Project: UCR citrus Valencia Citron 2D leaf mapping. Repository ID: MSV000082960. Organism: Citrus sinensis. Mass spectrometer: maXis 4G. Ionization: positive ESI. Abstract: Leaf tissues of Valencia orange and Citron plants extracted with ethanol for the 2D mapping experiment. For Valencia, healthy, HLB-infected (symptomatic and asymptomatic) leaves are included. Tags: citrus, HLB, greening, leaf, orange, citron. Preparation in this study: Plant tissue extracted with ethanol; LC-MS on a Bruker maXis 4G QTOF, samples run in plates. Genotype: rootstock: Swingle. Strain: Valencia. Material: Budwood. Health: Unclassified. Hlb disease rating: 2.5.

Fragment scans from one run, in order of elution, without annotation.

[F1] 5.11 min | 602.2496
(177.0565 243)
(178.0596 155)
(248.1344 101)
(265.1593 117)
(280.0666 96)
(283.0443 104)
(338.1101 170)
(361.9830 119)
(411.9848 71)
(451.4984 127)
(488.1776 96)
(498.9727 76)
(535.4801 84)
(602.2556 999)

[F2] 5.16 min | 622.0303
(124.0507 90)
(245.9383 113)
(289.9475 62)
(327.9594 85)
(329.9550 58)
(339.0736 64)
(393.9374 64)
(393.9742 68)
(413.9772 96)
(509.2847 60)
(540.0060 70)
(558.0148 62)
(618.6950 66)
(622.0246 999)

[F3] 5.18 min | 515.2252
(174.1146 95)
(195.1136 92)
(201.0753 104)
(211.9424 112)
(248.1217 123)
(257.1396 106)
(277.1648 101)
(321.1851 106)
(349.1767 129)
(411.2159 221)
(419.1812 112)
(455.1989 176)
(469.2213 140)
(515.2264 999)

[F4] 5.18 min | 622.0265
(167.0223 81)
(241.9468 67)
(245.9401 67)
(267.9357 75)
(287.9547 86)
(289.9488 70)
(309.9542 70)
(331.9592 78)
(353.9428 105)
(457.9811 75)
(472.7410 73)
(512.8179 86)
(540.0050 73)
(622.0301 999)

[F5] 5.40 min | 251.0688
(119.0818 16)
(177.0413 35)
(201.0636 24)
(201.9536 29)
(212.2350 16)
(248.8889 20)
(251.0661 999)

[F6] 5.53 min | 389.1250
(146.0628 76)
(269.0494 74)
(273.0437 74)
(285.0733 84)
(297.0778 102)
(313.0708 206)
(330.1604 74)
(331.0852 398)
(333.0999 74)
(342.0631 76)
(356.0927 181)
(359.0749 120)
(374.1082 87)
(389.1263 999)

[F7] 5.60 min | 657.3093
(171.0950 20)
(187.0937 55)
(227.0828 34)
(227.1264 23)
(245.1459 39)
(267.1277 67)
(340.9554 22)
(413.1768 246)
(414.1834 59)
(453.2035 57)
(484.0544 21)
(559.6277 21)
(635.4723 22)
(657.3088 999)

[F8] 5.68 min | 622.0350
(178.9005 50)
(197.0084 41)
(265.9460 79)
(274.9420 39)
(365.1480 39)
(395.1063 118)
(415.9700 40)
(432.8532 36)
(468.0708 41)
(540.0078 52)
(545.9521 40)
(566.9561 47)
(583.2537 39)
(622.0290 999)

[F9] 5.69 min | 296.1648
(90.9772 86)
(105.0462 61)
(107.9931 78)
(120.0586 81)
(131.0495 999)
(132.0519 145)
(135.0439 89)
(135.0816 888)
(136.0858 161)
(166.1199 276)
(246.2101 81)
(256.9121 89)
(271.0792 75)
(296.1670 782)

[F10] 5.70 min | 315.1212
(105.0356 233)
(113.0948 79)
(135.0046 62)
(149.0614 999)
(150.0635 133)
(175.0438 79)
(198.1000 60)
(203.0244 88)
(235.1811 71)
(262.1063 60)
(267.0055 65)
(286.8854 60)
(293.0270 68)
(313.1532 62)

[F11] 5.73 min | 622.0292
(174.2035 81)
(209.9312 68)
(245.9389 164)
(284.0539 68)
(289.9964 70)
(393.9719 128)
(400.0222 68)
(477.1844 94)
(477.9845 166)
(485.1693 70)
(540.0043 115)
(557.1736 70)
(572.0719 68)
(622.0288 999)

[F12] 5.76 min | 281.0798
(97.1053 62)
(107.0870 47)
(159.0967 62)
(167.0205 31)
(201.0493 43)
(208.9465 62)
(239.1032 69)
(258.9915 71)
(265.2470 47)
(276.0889 59)
(279.1019 57)
(281.0811 999)

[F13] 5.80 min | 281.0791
(85.0658 67)
(119.0845 59)
(180.0783 57)
(181.0927 410)
(183.0821 67)
(196.0667 54)
(196.1078 133)
(219.1757 59)
(235.1420 57)
(238.9533 74)
(262.9384 52)
(266.1554 96)
(267.0877 69)
(281.0816 999)

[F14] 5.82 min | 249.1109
(159.0284 42)
(164.9221 55)
(185.0722 101)
(201.0447 59)
(202.9803 52)
(207.1306 49)
(220.1132 62)
(233.1213 59)
(249.1117 999)

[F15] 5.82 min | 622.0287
(191.0915 77)
(196.1122 75)
(245.9362 51)
(246.9247 55)
(274.9261 51)
(331.9561 86)
(333.9386 75)
(337.1030 387)
(338.1096 56)
(393.9247 53)
(550.3103 58)
(558.0240 86)
(579.1848 62)
(622.0287 999)

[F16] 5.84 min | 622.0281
(221.9642 45)
(245.9277 72)
(287.9505 45)
(298.9274 55)
(316.0171 42)
(337.1069 210)
(338.1114 82)
(372.8982 49)
(393.9711 53)
(397.0682 45)
(456.0045 49)
(494.1724 60)
(540.0106 64)
(622.0332 999)

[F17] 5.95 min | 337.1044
(101.0693 45)
(199.7841 45)
(254.0839 36)
(282.9525 57)
(284.0558 92)
(296.3246 47)
(304.3054 48)
(310.0867 80)
(311.9157 31)
(319.0804 40)
(325.0836 31)
(334.8939 38)
(335.1862 38)
(337.1030 999)

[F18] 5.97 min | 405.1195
(205.0084 102)
(286.0419 108)
(317.0308 117)
(328.9369 117)
(332.0518 178)
(347.0776 208)
(357.0653 165)
(373.0969 153)
(375.0796 331)
(387.2022 196)
(390.1202 102)
(391.0909 108)
(403.1344 111)
(405.1147 999)

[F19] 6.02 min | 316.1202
(91.0404 70)
(95.0481 80)
(149.0613 591)
(150.0634 137)
(228.0622 65)
(253.9374 70)
(272.9642 67)
(285.9400 94)
(286.0720 815)
(287.0764 87)
(298.2662 82)
(301.0726 67)
(301.1087 99)
(316.1192 999)

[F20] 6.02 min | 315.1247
(82.0740 64)
(149.0598 999)
(155.1411 64)
(173.1149 73)
(214.0473 71)
(215.0647 67)
(229.0784 90)
(258.0764 87)
(268.9603 64)
(273.1081 64)
(286.0712 418)
(287.0785 73)
(298.2736 67)
(301.1044 80)

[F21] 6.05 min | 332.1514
(80.9468 74)
(105.0335 133)
(149.0582 999)
(150.0593 136)
(163.0415 83)
(222.9983 74)
(243.9221 71)
(262.9168 99)
(279.1910 65)
(284.9418 145)
(299.0824 102)
(307.0524 117)
(308.1587 74)
(330.1003 151)

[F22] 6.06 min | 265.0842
(169.0477 24)
(181.0640 45)
(194.9959 31)
(240.2732 37)
(240.9156 31)
(263.0282 32)
(265.0818 999)

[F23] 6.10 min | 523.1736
(162.0675 33)
(261.1042 62)
(261.1830 53)
(262.1083 48)
(262.1999 64)
(263.2046 35)
(265.0858 999)
(266.0837 130)
(281.0765 174)
(282.0803 49)
(298.9882 35)
(299.0878 76)
(499.0042 35)
(502.5621 34)

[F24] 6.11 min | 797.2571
(281.0797 999)
(281.1501 12)
(282.0826 105)
(283.0876 17)
(299.0897 231)
(300.0945 50)
(322.1085 31)
(416.1357 13)
(539.1677 243)
(540.1638 91)
(541.1744 18)

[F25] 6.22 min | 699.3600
(259.0828 21)
(261.2256 33)
(262.2293 22)
(354.2675 37)
(355.2773 31)
(358.6633 23)
(497.1917 23)
(537.2968 69)
(538.3023 41)
(657.2649 25)
(658.2563 20)
(685.2881 19)
(696.3566 24)
(699.3568 999)

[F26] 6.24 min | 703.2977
(483.1222 77)
(497.1889 105)
(498.1891 69)
(537.3060 80)
(556.1922 72)
(557.1906 77)
(657.2621 179)
(658.2551 223)
(659.2568 155)
(660.2691 98)
(699.3633 180)
(700.3606 692)
(701.3705 208)
(703.2969 999)

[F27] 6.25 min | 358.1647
(128.9635 93)
(133.0638 86)
(203.0265 106)
(204.0442 89)
(217.0339 103)
(219.0217 96)
(220.9379 76)
(228.0599 89)
(272.9189 79)
(277.1326 179)
(317.0852 79)
(337.0692 100)
(344.0945 76)
(358.1618 999)

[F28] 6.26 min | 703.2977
(177.0548 84)
(390.1377 101)
(469.1511 89)
(498.1877 117)
(499.1908 101)
(515.1820 96)
(563.0079 96)
(657.2574 241)
(659.2616 183)
(665.9567 84)
(699.3563 119)
(700.3582 241)
(701.3563 112)
(703.2985 999)

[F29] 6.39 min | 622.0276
(105.0676 39)
(167.0161 39)
(174.0358 41)
(204.9745 67)
(289.9412 39)
(307.9557 71)
(351.9602 45)
(413.9754 55)
(455.9995 65)
(472.2823 46)
(477.9961 42)
(540.2958 62)
(558.0035 55)
(622.0284 999)

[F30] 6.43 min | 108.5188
(86.9616 352)
(87.0054 999)
(96.0098 929)
(98.0134 450)

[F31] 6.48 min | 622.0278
(204.9785 64)
(232.8273 68)
(243.9402 100)
(247.9384 64)
(248.9150 60)
(289.9973 68)
(391.9818 82)
(393.9682 88)
(506.1356 60)
(518.1488 60)
(537.1563 64)
(540.0002 171)
(558.9413 62)
(622.0303 999)

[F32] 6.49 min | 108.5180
(87.0044 951)
(88.0270 571)
(96.0136 666)
(99.0159 999)

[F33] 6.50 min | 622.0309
(247.9382 112)
(285.9395 49)
(289.9448 49)
(291.9477 67)
(335.0426 49)
(353.9556 49)
(373.9538 71)
(397.7082 54)
(415.8832 47)
(550.6982 56)
(564.8823 49)
(603.0127 49)
(620.3611 63)
(622.0273 999)

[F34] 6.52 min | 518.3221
(149.0710 140)
(149.1193 97)
(184.0742 716)
(185.0746 175)
(326.2407 158)
(335.2563 179)
(379.2944 115)
(429.8390 115)
(435.5034 147)
(454.7588 179)
(458.9903 115)
(474.9410 100)
(500.3112 111)
(518.3264 999)

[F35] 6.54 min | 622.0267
(242.9317 67)
(246.9335 54)
(283.0204 152)
(284.0092 49)
(288.0187 51)
(290.9297 61)
(337.1047 61)
(353.9399 57)
(393.9675 64)
(476.0049 48)
(477.9962 86)
(540.0411 58)
(619.2895 147)
(622.0267 999)

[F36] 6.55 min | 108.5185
(87.0062 746)
(96.0088 999)
(97.0314 450)

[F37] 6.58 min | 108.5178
(87.0041 318)
(89.5079 118)
(95.0311 106)
(98.5127 999)
(105.0096 147)

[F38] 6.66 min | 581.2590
(138.9456 21)
(197.1012 19)
(209.0749 22)
(337.0505 20)
(337.1072 225)
(338.1062 22)
(355.1359 31)
(356.1381 19)
(395.1710 39)
(435.1983 18)
(474.8132 19)
(561.2808 18)
(562.2839 22)
(581.2574 999)

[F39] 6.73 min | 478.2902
(81.0657 44)
(133.1012 43)
(134.1124 49)
(303.0449 44)
(306.2541 41)
(306.2778 57)
(337.2747 999)
(338.2758 220)
(339.2812 58)
(370.8329 44)
(440.2067 41)
(441.3215 50)
(464.1789 44)
(478.2903 214)

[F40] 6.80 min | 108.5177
(87.0046 999)
(96.0110 672)
(97.0259 207)

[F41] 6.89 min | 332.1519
(105.0288 97)
(107.0672 97)
(135.0025 89)
(140.9744 89)
(149.0391 76)
(149.0617 999)
(150.0603 241)
(189.1306 80)
(222.9458 110)
(239.2413 102)
(263.9785 114)
(267.8719 89)
(280.9846 93)
(315.1326 97)

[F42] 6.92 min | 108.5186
(86.0075 389)
(87.0031 999)
(87.0512 350)
(88.0802 221)
(96.0090 818)
(97.0122 363)
(100.0598 272)

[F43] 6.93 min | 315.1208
(105.0009 92)
(105.0314 82)
(143.9596 75)
(144.0827 95)
(149.0581 999)
(150.0635 41)
(150.9996 116)
(158.9280 65)
(175.0382 58)
(176.8942 82)
(232.9243 68)
(254.9167 68)
(308.9076 68)
(313.3194 75)

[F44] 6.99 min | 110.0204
(77.9972 242)
(87.0037 999)
(95.0078 349)
(96.0107 592)
(97.0084 359)
(98.0160 262)
(104.0166 291)
(106.0187 271)
(107.0185 301)
(110.0196 340)

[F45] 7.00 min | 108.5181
(87.0033 344)
(96.0124 193)
(97.5141 122)
(98.2848 80)
(98.5136 999)
(98.5516 74)

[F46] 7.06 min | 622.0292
(228.9213 46)
(283.0382 46)
(289.9510 48)
(313.1444 126)
(314.2749 46)
(331.9528 65)
(351.9689 56)
(367.0159 48)
(479.0004 46)
(540.0096 95)
(558.0290 53)
(576.8691 46)
(619.2974 58)
(622.0279 999)

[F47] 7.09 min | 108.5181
(81.0362 593)
(85.9923 500)
(87.0062 453)
(87.0170 531)
(95.0124 343)
(96.0086 999)
(99.0003 359)
(105.0117 453)

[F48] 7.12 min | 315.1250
(97.1031 95)
(105.0206 108)
(136.0087 98)
(147.0663 68)
(149.0603 999)
(150.0647 122)
(215.0727 112)
(222.9419 68)
(258.0772 78)
(280.2387 75)
(282.0824 78)
(295.2265 75)
(297.9436 75)
(313.1478 203)

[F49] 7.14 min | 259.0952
(136.9181 93)
(157.0687 79)
(189.0556 117)
(219.9711 93)
(223.9254 75)
(226.0685 79)
(227.0708 75)
(229.0485 331)
(231.9959 154)
(232.0446 140)
(244.0692 75)
(247.0253 79)
(259.0975 999)

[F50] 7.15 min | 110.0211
(77.9970 293)
(87.0027 999)
(87.0967 241)
(88.0229 276)
(96.0104 999)
(97.0108 276)
(100.0131 224)
(106.0139 241)

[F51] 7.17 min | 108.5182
(86.9861 760)
(87.0013 803)
(90.9854 239)
(96.0105 999)

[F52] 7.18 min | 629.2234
(428.1827 192)
(441.1942 236)
(442.2013 164)
(453.1553 147)
(465.1787 144)
(467.1706 205)
(482.1552 150)
(541.2065 233)
(542.2197 240)
(569.2000 999)
(570.2060 311)
(597.1948 260)
(601.2339 222)
(629.2226 982)

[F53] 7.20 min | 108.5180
(77.0209 48)
(78.0010 57)
(87.0051 999)
(96.0102 804)
(98.0128 48)
(99.0090 50)
(99.9455 20)
(104.0092 29)
(105.0203 93)

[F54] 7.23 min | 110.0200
(78.9962 86)
(87.0042 999)
(95.9283 66)
(96.0138 152)
(98.0125 90)
(99.0144 267)
(99.9490 70)
(105.9984 127)
(110.0213 111)

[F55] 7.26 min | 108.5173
(78.0010 401)
(87.0055 999)
(96.0112 719)
(105.0145 257)

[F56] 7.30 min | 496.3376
(104.1019 140)
(119.0338 120)
(129.9284 160)
(174.0312 140)
(184.0748 775)
(184.0987 100)
(236.1517 999)
(260.0543 112)
(315.2345 96)
(333.0531 128)
(348.8914 124)
(471.7826 128)
(473.4379 120)
(496.3418 851)

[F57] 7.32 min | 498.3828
(104.1044 173)
(147.0257 107)
(178.8814 75)
(180.8854 84)
(184.0677 260)
(236.1507 635)
(311.2568 98)
(313.2785 173)
(397.2341 87)
(453.8560 78)
(466.1342 121)
(481.3276 90)
(496.3378 110)
(498.3787 999)

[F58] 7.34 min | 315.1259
(105.0326 145)
(111.1018 90)
(135.1180 93)
(149.0612 999)
(150.0663 75)
(233.0673 58)
(248.9406 84)
(271.0953 58)
(289.9049 61)
(291.8911 87)
(296.2952 67)
(308.8651 67)
(313.1249 84)
(313.2674 154)

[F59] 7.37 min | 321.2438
(85.0902 56)
(97.0659 116)
(123.0844 163)
(179.1462 167)
(227.1048 102)
(229.0877 116)
(238.0854 98)
(251.1670 153)
(265.1695 74)
(270.8799 93)
(278.1558 186)
(279.1094 88)
(299.9128 74)
(321.2408 999)

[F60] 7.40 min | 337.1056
(105.1451 46)
(135.0050 29)
(193.1158 30)
(195.0543 30)
(200.9512 52)
(248.9030 30)
(275.0607 46)
(280.2665 37)
(308.9688 37)
(320.9534 45)
(335.1268 75)
(335.2236 60)
(335.2549 155)
(337.1033 999)

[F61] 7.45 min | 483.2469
(121.1020 114)
(135.1109 106)
(148.9981 208)
(220.9131 129)
(240.8849 114)
(311.1830 121)
(313.2756 151)
(332.8460 87)
(335.2538 159)
(343.8513 102)
(375.2511 98)
(415.1804 106)
(457.2308 95)
(483.2438 999)

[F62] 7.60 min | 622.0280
(208.9239 91)
(230.8760 101)
(263.9562 101)
(291.9369 99)
(299.2019 76)
(327.9716 96)
(338.1223 81)
(352.9392 106)
(401.1342 81)
(540.0096 133)
(541.0182 84)
(554.2153 138)
(558.0060 91)
(622.0308 999)

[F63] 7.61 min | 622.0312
(227.9255 52)
(245.9343 77)
(270.9169 52)
(273.0794 54)
(274.9347 54)
(312.9344 58)
(331.9516 157)
(353.9501 52)
(393.9634 58)
(412.9283 54)
(457.8452 62)
(525.8012 54)
(540.0072 56)
(622.0284 999)

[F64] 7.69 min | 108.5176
(82.8257 77)
(87.0025 70)
(96.0098 243)
(97.5158 101)
(98.5124 999)

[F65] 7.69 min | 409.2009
(153.0151 129)
(201.0535 95)
(215.1106 80)
(255.0712 114)
(267.0643 118)
(279.0713 120)
(285.0741 75)
(335.1281 314)
(336.1370 68)
(341.1417 79)
(353.0847 95)
(353.1441 561)
(354.1412 109)
(409.1983 999)

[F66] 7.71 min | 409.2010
(153.0191 239)
(201.0566 64)
(201.1225 59)
(255.0643 92)
(267.0666 153)
(279.0552 59)
(297.0788 47)
(298.0843 41)
(335.1291 309)
(336.1252 105)
(341.1410 95)
(353.1383 774)
(354.1358 178)
(409.1972 999)

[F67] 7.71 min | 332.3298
(105.0444 164)
(116.0518 127)
(119.0843 999)
(148.9915 94)
(149.0253 108)
(149.0597 370)
(172.9499 98)
(176.0511 155)
(211.0601 117)
(212.2435 160)
(213.2582 122)
(250.9981 94)
(263.0240 150)
(332.3275 676)

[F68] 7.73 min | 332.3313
(119.0870 999)
(120.0856 129)
(149.0584 441)
(190.9685 219)
(212.2391 139)
(213.2421 81)
(214.2442 71)
(224.8650 106)
(285.0712 97)
(285.9768 74)
(303.0852 145)
(304.0768 71)
(327.1155 93)
(332.3281 983)

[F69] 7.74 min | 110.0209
(87.0038 999)
(95.0130 235)
(96.0114 954)
(97.0096 144)
(98.0158 424)
(99.0125 431)
(105.0158 257)
(106.0167 620)
(106.9280 166)
(110.0220 159)

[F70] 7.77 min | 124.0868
(100.0350 106)
(124.0872 999)

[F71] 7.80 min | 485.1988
(118.9198 77)
(131.0499 193)
(159.0430 120)
(189.0558 999)
(190.0573 127)
(203.0717 247)
(218.9560 98)
(229.0944 182)
(255.1081 139)
(283.1307 347)
(305.8025 75)
(331.0851 89)
(437.2008 79)
(485.1938 919)

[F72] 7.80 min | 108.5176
(79.0545 688)
(87.0038 999)
(95.0322 666)
(96.0102 733)

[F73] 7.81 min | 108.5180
(87.0071 999)
(95.9309 178)
(96.0603 205)
(98.0141 397)
(99.0155 479)
(105.0158 383)

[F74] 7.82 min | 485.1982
(131.0486 116)
(173.0637 119)
(175.0480 123)
(189.0564 999)
(203.0745 194)
(218.9620 212)
(229.0835 216)
(283.1316 239)
(285.0387 112)
(367.1871 123)
(367.2104 116)
(421.0421 127)
(423.3005 123)
(485.1998 671)

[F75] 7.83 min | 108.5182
(86.5031 91)
(87.0062 187)
(96.0119 297)
(96.5123 96)
(97.5160 59)
(98.5123 999)
(105.0351 76)

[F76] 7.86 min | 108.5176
(87.0051 252)
(88.1044 299)
(95.0099 541)
(95.0235 336)
(96.0093 999)
(105.0173 215)

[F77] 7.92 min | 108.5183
(87.0035 999)
(89.0144 577)
(96.0130 333)
(98.0177 448)

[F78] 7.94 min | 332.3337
(76.9261 52)
(91.0389 54)
(91.0552 100)
(149.0608 523)
(150.0605 76)
(185.0568 56)
(209.1185 52)
(219.9638 42)
(240.2696 86)
(286.1196 42)
(290.8990 52)
(295.9455 40)
(327.1102 44)
(332.3343 999)

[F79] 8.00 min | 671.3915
(81.0318 24)
(125.0572 23)
(243.1731 54)
(244.1769 12)
(327.1563 55)
(328.1598 17)
(345.1919 15)
(345.2407 241)
(346.2427 64)
(347.2425 13)
(349.1410 999)
(350.1445 149)
(351.1497 14)
(367.1468 10)

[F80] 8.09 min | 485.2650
(118.9227 65)
(148.9985 227)
(167.0058 73)
(242.1171 81)
(243.1055 65)
(305.9024 65)
(331.0073 63)
(337.2730 235)
(338.2804 81)
(367.2006 55)
(384.1905 55)
(395.2235 59)
(465.3393 61)
(485.2616 999)

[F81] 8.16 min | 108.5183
(87.0029 196)
(95.9925 115)
(96.0079 332)
(96.1497 44)
(97.5145 193)
(98.5128 999)

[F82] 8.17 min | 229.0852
(131.0423 73)
(131.0768 73)
(155.0841 73)
(159.0438 101)
(175.0418 216)
(181.9538 230)
(186.9520 101)
(187.0414 97)
(188.0929 118)
(189.0580 97)
(204.9669 80)
(205.9710 111)
(210.8882 101)
(229.0846 999)

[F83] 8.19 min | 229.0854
(114.9727 111)
(116.0538 64)
(131.0524 75)
(145.9545 58)
(153.0466 135)
(155.1407 64)
(160.0807 69)
(163.9376 124)
(164.0426 73)
(175.0404 118)
(181.9485 77)
(204.9632 101)
(214.0845 86)
(229.0846 999)

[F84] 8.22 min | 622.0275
(177.0555 55)
(194.1233 45)
(245.9400 59)
(247.9324 66)
(272.9747 47)
(289.9425 69)
(312.9937 69)
(335.8268 50)
(338.1040 47)
(371.9649 75)
(455.9863 62)
(583.2708 50)
(619.4066 69)
(622.0295 999)

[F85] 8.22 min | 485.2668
(82.0746 93)
(143.0901 99)
(148.9965 90)
(203.0709 90)
(214.0715 160)
(257.1609 86)
(316.1430 118)
(337.2775 199)
(397.1666 90)
(422.7591 93)
(454.5398 96)
(458.3738 99)
(483.2956 106)
(485.2657 999)

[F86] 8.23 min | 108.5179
(86.0062 196)
(87.0045 999)
(90.0213 137)
(95.0083 287)
(99.9491 163)

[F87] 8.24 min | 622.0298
(183.9848 84)
(245.9324 160)
(246.9180 130)
(248.9148 109)
(267.9359 94)
(321.1443 404)
(322.1180 89)
(322.1467 84)
(331.9496 125)
(366.2714 81)
(455.9986 81)
(517.9985 76)
(619.4582 147)
(622.0304 999)

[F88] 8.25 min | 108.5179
(87.0023 999)
(96.0094 464)
(99.9487 281)
(107.0132 239)

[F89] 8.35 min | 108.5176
(78.0015 363)
(87.0049 999)
(96.0027 409)

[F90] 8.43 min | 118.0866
(116.9701 113)
(117.1048 43)
(117.9582 58)
(117.9786 93)
(118.0615 100)
(118.0844 999)

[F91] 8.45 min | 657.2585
(442.1902 117)
(453.1605 114)
(467.1691 134)
(469.1871 179)
(482.1575 112)
(569.2032 140)
(569.2410 242)
(570.2392 203)
(597.2321 863)
(598.2378 598)
(599.2320 330)
(600.2255 149)
(601.2675 121)
(657.2543 999)
